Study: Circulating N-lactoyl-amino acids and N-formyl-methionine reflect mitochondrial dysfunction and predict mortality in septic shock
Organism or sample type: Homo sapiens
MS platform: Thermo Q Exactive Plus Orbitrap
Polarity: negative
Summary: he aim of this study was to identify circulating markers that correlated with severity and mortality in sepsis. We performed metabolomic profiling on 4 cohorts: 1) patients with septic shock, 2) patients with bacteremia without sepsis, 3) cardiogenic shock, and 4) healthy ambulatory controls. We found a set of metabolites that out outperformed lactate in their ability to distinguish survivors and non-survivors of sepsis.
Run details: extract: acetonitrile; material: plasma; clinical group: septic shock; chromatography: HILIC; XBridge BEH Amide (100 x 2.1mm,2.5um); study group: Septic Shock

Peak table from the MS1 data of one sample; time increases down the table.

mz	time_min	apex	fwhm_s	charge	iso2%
291.083	3.84	5.5e4	10	-	-
146.051	3.84	5.5e4	8	-	-
177.041	3.84	4.6e4	18	-	-
313.909	3.84	3.9e4	9	-	-
236.928	3.84	3.8e4	10	-	-
283.052	3.84	3.3e4	10	-	-
208.935	3.86	7.0e5	11	-	-
116.929	3.86	6.8e5	17	-	-
135.895	3.86	5.3e5	23	1	36
160.936	3.86	4.6e5	6	-	-
213.017	3.86	3.9e5	10	-	-
336.073	3.86	3.5e5	6	-	-
267.124	3.86	3.4e5	6	-	-
220.971	3.86	3.2e5	14	-	-
509.276	3.86	2.2e5	6	-	-
303.050	3.86	2.1e5	8	-	-
219.037	3.86	2.0e5	9	-	-
238.913	3.86	1.7e5	6	-	-
215.015	3.86	1.6e5	10	-	-
193.035	3.86	1.5e5	5	-	-
231.045	3.86	1.3e5	8	-	-
319.998	3.86	1.2e5	6	-	-
159.939	3.86	1.2e5	6	-	-
344.049	3.86	1.0e5	5	-	-
176.961	3.86	9.3e4	32	-	-
117.929	3.86	8.8e4	8	-	-
221.035	3.86	6.9e4	8	-	-
167.837	3.86	6.4e4	18	-	-
209.934	3.86	6.3e4	8	-	-
649.250	3.86	5.6e4	5	-	-
173.968	3.86	5.2e4	13	-	-
300.068	3.86	4.7e4	14	-	-
138.890	3.86	4.2e4	14	-	-
154.062	3.86	3.8e4	9	-	-
171.832	3.86	3.8e4	11	-	-
398.105	3.86	3.3e4	13	-	-
269.067	3.88	7.7e5	5	-	-
194.906	3.88	7.3e5	14	-	-
267.074	3.88	3.9e5	8	-	-
294.113	3.88	1.8e5	5	-	-
225.113	3.88	1.6e5	9	-	-
307.119	3.88	1.5e5	8	-	-
255.160	3.88	1.4e5	17	-	-
195.906	3.88	1.3e5	13	-	-
233.025	3.88	1.2e5	14	-	-
332.077	3.88	9.8e4	6	-	-
173.057	3.88	5.9e4	24	-	-
222.991	3.88	5.2e4	9	-	-
192.911	3.88	3.9e4	9	-	-
265.038	3.88	3.5e4	9	-	-
279.039	3.88	3.5e4	9	-	-
96.970	3.90	7.7e5	20	-	-
152.884	3.90	5.5e5	16	-	-
561.247	3.90	4.7e5	5	-	-
251.129	3.90	4.2e5	9	1	-
201.027	3.90	3.8e5	15	1	-
231.028	3.90	3.5e5	15	-	-
276.978	3.90	3.3e5	11	-	-
189.034	3.90	3.2e5	6	-	-
162.843	3.90	2.9e5	13	-	-
115.015	3.90	2.8e5	15	-	-
343.995	3.90	2.7e5	11	-	-
158.021	3.90	2.5e5	15	-	-
563.244	3.90	1.6e5	4	-	-
611.344	3.90	1.6e5	4	-	-
118.918	3.90	1.6e5	19	-	-
200.986	3.90	1.3e5	18	-	-
222.968	3.90	1.2e5	14	-	-
278.975	3.90	1.2e5	11	-	-
429.168	3.90	1.1e5	5	-	-
175.025	3.90	1.0e5	20	-	-
371.105	3.90	9.9e4	18	-	-
303.012	3.90	9.8e4	8	-	-
155.046	3.90	9.3e4	9	-	-
261.001	3.90	8.8e4	9	-	-
275.982	3.90	7.8e4	13	-	-
128.999	3.90	7.1e4	8	-	-
363.049	3.90	7.0e4	6	-	-
230.013	3.90	6.6e4	11	-	-
442.677	3.90	5.5e4	10	-	-
583.313	3.90	5.3e4	8	-	-
156.044	3.90	5.1e4	9	-	-
92.899	3.90	5.0e4	13	-	-
224.819	3.90	4.9e4	11	-	-
161.842	3.90	4.9e4	5	-	-
460.648	3.90	4.9e4	8	-	-
356.916	3.90	3.9e4	8	-	-
77.007	3.90	3.3e4	8	-	-
241.145	3.93	6.2e5	8	1	-
199.805	3.93	5.6e5	8	-	-
150.887	3.93	5.5e5	16	-	-
270.798	3.93	4.0e5	14	-	-
266.804	3.93	3.8e5	14	-	-
243.018	3.93	3.3e5	5	-	-
208.845	3.93	3.0e5	13	-	-
164.840	3.93	2.6e5	14	-	-
269.051	3.93	2.4e5	8	-	-
212.840	3.93	2.0e5	14	-	-
154.881	3.93	1.9e5	15	-	-
284.775	3.93	1.8e5	14	-	-
235.073	3.93	1.6e5	5	-	-
166.835	3.93	1.1e5	11	-	-
157.037	3.93	9.8e4	15	-	-
196.038	3.93	9.2e4	6	-	-
272.100	3.93	8.3e4	5	-	-
227.129	3.93	8.0e4	9	-	-
355.104	3.93	7.9e4	9	-	-
342.734	3.93	7.7e4	11	-	-
268.054	3.93	7.7e4	6	-	-
87.020	3.93	6.6e4	24	-	-
344.731	3.93	6.6e4	10	-	-
261.089	3.93	6.4e4	10	-	-
277.978	3.93	6.0e4	13	-	-
166.861	3.93	5.9e4	14	-	-
448.307	3.93	5.0e4	9	-	-
130.996	3.93	5.0e4	6	-	-
114.031	3.93	4.8e4	11	-	-
400.692	3.93	4.6e4	9	-	-
388.713	3.93	4.6e4	8	-	-
214.837	3.93	4.3e4	9	-	-
233.103	3.93	3.9e4	5	-	-
199.007	3.93	3.6e4	13	-	-
129.019	3.95	6.9e5	8	-	-
229.145	3.95	4.3e5	8	-	-
325.081	3.95	3.3e5	8	-	-
211.047	3.95	3.2e5	6	-	-
191.020	3.95	2.9e5	9	-	-
272.795	3.95	1.4e5	13	-	-
184.062	3.95	1.2e5	6	-	-
186.077	3.95	9.1e4	14	-	-
226.817	3.95	7.9e4	13	-	-
327.079	3.95	7.9e4	6	-	-
191.073	3.95	5.9e4	6	-	-
476.183	3.95	5.7e4	13	-	-
168.858	3.95	5.4e4	13	-	-
288.769	3.95	4.6e4	13	-	-
402.689	3.95	4.3e4	9	-	-
446.671	3.95	4.2e4	6	-	-
122.976	3.95	3.5e4	10	-	-
141.092	3.95	3.2e4	6	-	-
168.067	3.95	3.2e4	8	-	-
126.056	3.95	2.8e4	6	-	-
268.801	3.97	6.0e5	14	-	-
99.046	3.97	4.6e5	6	-	-
330.919	3.97	3.8e5	11	1	48
210.842	3.97	3.7e5	14	-	-
172.098	3.97	1.9e5	6	-	-
326.760	3.97	1.7e5	11	-	-
236.057	3.97	1.6e5	8	-	-
215.068	3.97	1.4e5	10	-	-
293.176	3.97	1.4e5	18	-	-
273.092	3.97	1.3e5	8	-	-
286.772	3.97	1.3e5	15	-	-
282.778	3.97	1.1e5	14	-	-
329.923	3.97	9.9e4	11	-	-
99.009	3.97	9.5e4	10	-	-
589.303	3.97	9.2e4	6	-	-
324.763	3.97	8.9e4	10	-	-
384.719	3.97	7.0e4	9	-	-
223.040	3.97	6.5e4	5	-	-
444.674	3.97	5.8e4	9	-	-
276.932	3.97	5.5e4	14	-	-
228.028	3.97	4.5e4	6	-	-
187.061	3.97	4.1e4	5	-	-
84.951	3.99	7.1e5	11	-	-
230.997	3.99	3.1e5	6	-	-
232.976	3.99	2.4e5	7	-	-
131.071	3.99	2.0e5	14	-	-
173.004	3.99	1.8e5	9	-	-
328.757	3.99	1.5e5	11	-	-
257.044	3.99	1.4e5	8	-	-
130.957	3.99	1.1e5	8	-	-
386.716	3.99	7.4e4	10	-	-
175.001	3.99	6.7e4	6	-	-
330.754	3.99	6.4e4	9	-	-
329.153	3.99	6.0e4	8	-	-
132.954	3.99	4.8e4	8	-	-
259.041	3.99	4.3e4	5	-	-
502.633	3.99	4.0e4	8	-	-
122.036	3.99	3.2e4	8	-	-
169.087	3.99	2.8e4	6	-	-
98.967	4.01	2.9e5	23	-	-
119.017	4.01	1.2e5	20	-	-
127.001	4.01	6.3e4	15	-	-
199.170	4.01	6.1e4	44	-	-
124.002	4.03	1.9e5	16	-	-
209.013	4.03	1.4e5	5	-	-
443.157	4.03	1.4e5	7	-	-
182.032	4.03	1.3e5	25	-	-
187.073	4.03	1.3e5	5	-	-
185.022	4.03	1.2e5	6	-	-
142.910	4.03	1.2e5	15	-	-
273.108	4.03	1.1e5	5	-	-
153.869	4.03	4.3e4	13	-	-
74.962	4.03	3.9e4	6	-	-
100.946	4.03	3.6e4	9	-	-
539.250	4.05	4.0e5	5	-	-
165.019	4.05	3.9e5	6	-	-
147.030	4.05	3.6e5	12	-	-
227.104	4.05	3.0e5	5	-	-
